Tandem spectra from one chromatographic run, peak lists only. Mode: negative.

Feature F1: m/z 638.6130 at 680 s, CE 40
VERY STRONG, 50-100%:
638.608
STRONG, 15-50%:
267.237; 294.946; 300.974; 301.005; 365.993; 382.371
MEDIUM, 4-15%:
91.018; 338.350

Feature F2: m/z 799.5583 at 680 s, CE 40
VERY STRONG, 50-100%:
221.655; 300.987
STRONG, 15-50%:
56.401; 59.421; 77.876; 89.141; 112.628; 221.677; 221.714; 233.334; 710.508

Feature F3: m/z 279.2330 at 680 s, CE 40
VERY STRONG, 50-100%:
279.233
WEAK, 0-4%:
217.902; 217.930; 238.995; 259.003

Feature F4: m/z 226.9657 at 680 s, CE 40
VERY STRONG, 50-100%:
130.983; 158.978
STRONG, 15-50%:
114.988
MEDIUM, 4-15%:
70.998; 86.993; 102.988

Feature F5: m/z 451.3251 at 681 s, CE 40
VERY STRONG, 50-100%:
451.327
STRONG, 15-50%:
110.975; 300.984; 383.355
MEDIUM, 4-15%:
178.949; 178.965; 323.173; 337.189
WEAK, 0-4%:
50.041; 56.011; 134.041; 221.233; 340.750; 353.043

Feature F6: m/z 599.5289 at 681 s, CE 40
VERY STRONG, 50-100%:
152.996; 301.004
STRONG, 15-50%:
54.984; 163.893; 190.169; 300.969

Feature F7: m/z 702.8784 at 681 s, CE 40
VERY STRONG, 50-100%:
300.993
STRONG, 15-50%:
62.546
MEDIUM, 4-15%:
62.549; 85.056; 89.388; 102.550; 395.204

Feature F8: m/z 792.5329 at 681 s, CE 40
VERY STRONG, 50-100%:
215.863
STRONG, 15-50%:
215.838; 300.986
MEDIUM, 4-15%:
159.153; 228.951; 353.915; 665.519

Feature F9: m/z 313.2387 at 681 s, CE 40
VERY STRONG, 50-100%:
91.021
STRONG, 15-50%:
74.990; 183.138
MEDIUM, 4-15%:
93.001; 99.081; 129.093; 130.945; 146.961; 174.957; 176.961; 264.987; 295.233; 297.050; 301.000

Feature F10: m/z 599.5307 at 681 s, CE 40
VERY STRONG, 50-100%:
64.981; 78.958; 170.142; 190.159; 283.266; 300.973; 301.021; 405.068; 452.485; 519.510

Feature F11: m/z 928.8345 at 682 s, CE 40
VERY STRONG, 50-100%:
301.005
STRONG, 15-50%:
88.009; 300.963; 306.375; 531.165; 596.598; 710.133

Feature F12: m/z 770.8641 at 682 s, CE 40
VERY STRONG, 50-100%:
279.237; 300.994
STRONG, 15-50%:
78.958; 86.044; 103.115; 121.105; 220.764; 290.743; 601.607

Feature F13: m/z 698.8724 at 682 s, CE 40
VERY STRONG, 50-100%:
301.012; 397.958
STRONG, 15-50%:
187.008; 300.972; 403.799; 408.057

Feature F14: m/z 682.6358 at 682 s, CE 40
VERY STRONG, 50-100%:
682.636
STRONG, 15-50%:
215.255; 337.347; 383.354
MEDIUM, 4-15%:
225.223; 253.217; 255.234; 267.233; 365.344; 426.397
WEAK, 0-4%:
60.044; 67.893; 76.090; 88.039; 89.929; 154.203; 215.234; 225.899; 280.265; 284.261; 300.972; 301.010; 335.333; 351.870; 369.063; 378.373; 438.395

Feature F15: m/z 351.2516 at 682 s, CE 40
VERY STRONG, 50-100%:
214.216; 283.264; 351.252
MEDIUM, 4-15%:
178.994; 214.242; 290.992; 300.978; 301.014

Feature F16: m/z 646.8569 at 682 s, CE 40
VERY STRONG, 50-100%:
300.971; 301.014
STRONG, 15-50%:
73.069; 74.927; 458.969; 578.431; 604.737

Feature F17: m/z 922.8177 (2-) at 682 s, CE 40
VERY STRONG, 50-100%:
300.967; 301.010; 711.752
STRONG, 15-50%:
133.810; 139.938; 190.280; 257.160; 682.145; 1253.338

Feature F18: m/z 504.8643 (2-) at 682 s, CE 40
VERY STRONG, 50-100%:
164.927; 174.955; 279.233; 300.996
STRONG, 15-50%:
136.933; 146.962; 232.918; 242.946; 300.907; 710.411
MEDIUM, 4-15%:
88.390; 99.810; 106.078; 206.833; 233.434; 270.459; 710.286

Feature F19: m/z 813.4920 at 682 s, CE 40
VERY STRONG, 50-100%:
300.983
STRONG, 15-50%:
710.460
MEDIUM, 4-15%:
129.072; 316.112; 511.132

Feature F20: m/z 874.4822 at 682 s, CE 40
VERY STRONG, 50-100%:
300.996
STRONG, 15-50%:
710.947
MEDIUM, 4-15%:
168.793; 173.136; 201.118; 233.042; 262.256

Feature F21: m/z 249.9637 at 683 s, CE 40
VERY STRONG, 50-100%:
112.984; 113.988
MEDIUM, 4-15%:
80.917; 97.936; 181.976; 227.752

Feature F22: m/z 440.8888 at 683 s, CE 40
VERY STRONG, 50-100%:
146.960; 174.955; 304.914
STRONG, 15-50%:
301.002
MEDIUM, 4-15%:
118.966

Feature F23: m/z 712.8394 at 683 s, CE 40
VERY STRONG, 50-100%:
300.969; 301.011
STRONG, 15-50%:
113.953; 666.651

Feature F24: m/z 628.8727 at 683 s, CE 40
VERY STRONG, 50-100%:
300.988
MEDIUM, 4-15%:
163.199; 214.159; 233.140; 350.222

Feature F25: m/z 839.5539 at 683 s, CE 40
VERY STRONG, 50-100%:
300.981
STRONG, 15-50%:
227.163; 300.916; 301.035; 421.466

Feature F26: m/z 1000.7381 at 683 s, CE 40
VERY STRONG, 50-100%:
279.233; 1000.739
MEDIUM, 4-15%:
78.958; 300.975; 301.017; 675.169; 976.902

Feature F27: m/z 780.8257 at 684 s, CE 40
VERY STRONG, 50-100%:
213.382
STRONG, 15-50%:
62.463; 213.408; 300.973; 301.015
MEDIUM, 4-15%:
57.725; 62.460; 73.822; 91.179; 93.755; 96.457; 119.485; 199.677

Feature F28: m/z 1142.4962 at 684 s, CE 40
VERY STRONG, 50-100%:
112.985; 300.971
STRONG, 15-50%:
100.983; 280.199; 285.996; 301.013; 640.406; 709.863; 870.332

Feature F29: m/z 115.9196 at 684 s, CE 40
VERY STRONG, 50-100%:
115.920
STRONG, 15-50%:
62.413; 99.925
MEDIUM, 4-15%:
60.888; 72.323

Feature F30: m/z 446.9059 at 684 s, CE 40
VERY STRONG, 50-100%:
174.955
STRONG, 15-50%:
146.960; 242.943
MEDIUM, 4-15%:
310.931

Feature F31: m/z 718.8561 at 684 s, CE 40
VERY STRONG, 50-100%:
213.759; 300.995
STRONG, 15-50%:
81.015; 84.894; 85.909; 134.990; 137.156; 159.900; 395.703; 596.335

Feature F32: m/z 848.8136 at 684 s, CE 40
VERY STRONG, 50-100%:
301.004
STRONG, 15-50%:
121.831; 142.015; 262.834; 330.805; 412.800; 531.120; 663.779; 690.740; 720.053

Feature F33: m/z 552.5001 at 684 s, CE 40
VERY STRONG, 50-100%:
552.500
STRONG, 15-50%:
298.276; 300.967; 301.012
MEDIUM, 4-15%:
50.018; 63.012; 65.056; 255.237; 265.224; 265.771; 310.280

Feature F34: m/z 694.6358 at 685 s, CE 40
VERY STRONG, 50-100%:
214.909; 694.638
STRONG, 15-50%:
214.935; 300.997; 351.366
MEDIUM, 4-15%:
349.355; 401.489; 518.278

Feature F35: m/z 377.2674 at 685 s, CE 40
VERY STRONG, 50-100%:
309.280; 377.267
STRONG, 15-50%:
104.953; 110.975; 240.932; 300.977
MEDIUM, 4-15%:
63.066; 112.985; 150.954; 174.957; 178.950; 192.193; 253.976; 308.911; 309.184

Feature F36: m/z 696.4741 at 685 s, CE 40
VERY STRONG, 50-100%:
300.994
STRONG, 15-50%:
78.958; 152.996; 279.237
MEDIUM, 4-15%:
168.089; 278.299; 510.599; 696.473

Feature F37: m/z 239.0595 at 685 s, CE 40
VERY STRONG, 50-100%:
223.028
MEDIUM, 4-15%:
74.990; 91.021; 102.956; 223.005

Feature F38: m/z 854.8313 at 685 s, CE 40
VERY STRONG, 50-100%:
301.004
STRONG, 15-50%:
185.828; 196.798; 279.784; 709.699; 790.951

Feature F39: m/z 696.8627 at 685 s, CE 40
VERY STRONG, 50-100%:
152.996; 214.262; 301.006
STRONG, 15-50%:
67.998; 69.093; 78.958; 121.992; 161.132; 183.196; 279.237; 280.240; 415.232

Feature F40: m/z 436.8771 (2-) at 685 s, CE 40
VERY STRONG, 50-100%:
164.927
STRONG, 15-50%:
62.518; 136.932; 146.962; 174.958; 232.915; 300.907; 300.968; 301.013; 709.725
MEDIUM, 4-15%:
64.459; 159.106; 160.977; 242.946; 269.058

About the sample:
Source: Triticum aestivum
Mass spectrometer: Thermo Q Exactive HF-X Orbitrap
Material: grain
Method: negative polarity, C18
Extract: 80% methanol
Strain: Zhengmai 7698
This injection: chromatography: Reversed phase; Thermo Hypersil GOLD C18 (100 x 2.1mm, 1.9um); cultivar: ZM7698
Data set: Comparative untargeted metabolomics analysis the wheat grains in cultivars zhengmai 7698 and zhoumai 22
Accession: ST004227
